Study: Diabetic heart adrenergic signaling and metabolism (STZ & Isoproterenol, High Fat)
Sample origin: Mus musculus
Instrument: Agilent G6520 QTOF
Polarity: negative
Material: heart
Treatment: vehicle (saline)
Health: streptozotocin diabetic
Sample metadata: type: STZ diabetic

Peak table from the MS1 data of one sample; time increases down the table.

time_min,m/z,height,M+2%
2.15,778.537,2.2e3,-
2.15,834.543,2.2e3,-
2.15,898.567,2.1e3,-
2.15,603.468,2.0e3,-
2.15,600.491,2.0e3,-
2.15,798.536,1.7e3,-
2.15,754.531,1.6e3,-
2.15,449.158,1.5e3,-
2.15,777.527,1.5e3,-
2.15,772.544,1.4e3,-
2.15,736.514,1.4e3,-
2.15,441.241,1.4e3,-
2.15,750.518,1.3e3,-
2.15,748.498,1.3e3,-
2.15,770.542,1.3e3,-
2.15,937.970,1.3e3,-
2.15,746.511,1.3e3,-
2.15,762.514,1.2e3,-
2.15,780.531,1.2e3,-
2.15,793.135,1.1e3,-
2.15,537.259,1.1e3,-
2.15,837.587,8.9e2,-
2.17,872.558,4.0e3,54
2.17,652.488,3.5e3,-
2.17,365.228,3.4e3,58
2.17,587.299,3.2e3,-
2.17,669.532,2.4e3,-
2.17,777.522,2.1e3,-
2.17,513.310,1.6e3,-
2.17,691.474,1.5e3,-
2.17,419.269,1.4e3,-
2.17,795.137,1.3e3,-
2.17,942.165,1.2e3,77
2.17,1007.691,1.2e3,-
2.18,668.547,4.6e3,-
2.18,602.500,3.6e3,-
2.18,423.123,1.6e3,-
2.18,737.526,1.2e3,-
2.18,941.167,1.1e3,-
2.18,697.516,9.4e2,-
